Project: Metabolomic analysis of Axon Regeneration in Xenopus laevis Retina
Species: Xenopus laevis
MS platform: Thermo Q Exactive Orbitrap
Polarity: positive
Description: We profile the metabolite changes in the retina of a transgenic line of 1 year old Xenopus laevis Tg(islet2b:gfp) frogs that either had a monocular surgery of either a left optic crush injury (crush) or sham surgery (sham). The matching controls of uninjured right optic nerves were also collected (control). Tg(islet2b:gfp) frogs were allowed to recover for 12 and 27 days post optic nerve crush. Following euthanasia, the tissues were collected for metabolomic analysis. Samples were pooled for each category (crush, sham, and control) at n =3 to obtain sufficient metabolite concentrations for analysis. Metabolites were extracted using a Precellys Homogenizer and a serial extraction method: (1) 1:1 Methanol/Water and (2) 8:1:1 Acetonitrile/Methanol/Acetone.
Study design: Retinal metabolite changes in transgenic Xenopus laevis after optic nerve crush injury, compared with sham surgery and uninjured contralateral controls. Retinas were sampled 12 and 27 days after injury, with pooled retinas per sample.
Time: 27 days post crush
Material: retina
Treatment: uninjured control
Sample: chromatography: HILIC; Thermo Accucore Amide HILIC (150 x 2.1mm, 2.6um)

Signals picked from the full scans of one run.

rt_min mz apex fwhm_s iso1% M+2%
4.55 109.0761 1.6e5 25 - -
4.55 212.9854 1.6e5 10 - -
4.55 441.3311 1.6e5 10 29 -
4.55 279.0642 1.5e5 5 - -
4.55 236.1294 1.4e5 10 - -
4.55 221.1692 1.4e5 8 - -
4.55 183.1619 1.4e5 5 - -
4.55 171.1124 1.2e5 16 - -
4.55 164.0913 1.2e5 30 - -
4.55 168.1491 1.2e5 6 - -
4.58 208.1174 4.1e5 19 - -
4.58 98.0432 1.6e5 129 - -
4.58 238.1278 1.4e5 21 - -
4.60 105.1041 1.9e5 4 - -
4.64 90.0917 8.0e5 18 - -
4.64 168.1226 1.7e5 70 - -
4.64 84.0812 1.5e5 17 - -
4.65 82.0656 2.7e5 26 - -
4.65 134.0809 2.7e5 29 - -
4.65 120.0807 1.8e5 20 - -
4.65 206.1020 1.3e5 31 - -
4.67 79.9902 7.1e5 15 - -
4.67 323.2240 6.5e5 6 8 -
4.67 85.0764 2.8e5 19 - -
4.67 302.1953 1.5e5 6 - -
4.67 183.1618 1.2e5 13 - -
4.69 494.3226 8.8e5 10 27 -
4.69 301.2840 5.2e5 10 19 -
4.69 240.1798 3.7e5 18 - -
4.69 329.3152 3.1e5 5 - -
4.69 544.3381 3.1e5 10 27 -
4.69 284.0981 2.4e5 14 - -
4.69 207.1123 1.8e5 7 - -
4.69 300.3252 1.7e5 4 - -
4.69 326.0733 1.1e5 10 - -
4.71 84.0578 6.3e5 10 4 -
4.71 197.0003 3.3e5 4 - -
4.71 238.0266 1.3e5 9 - -
4.74 199.0007 2.2e5 13 - -
4.74 83.0639 1.2e5 16 - -
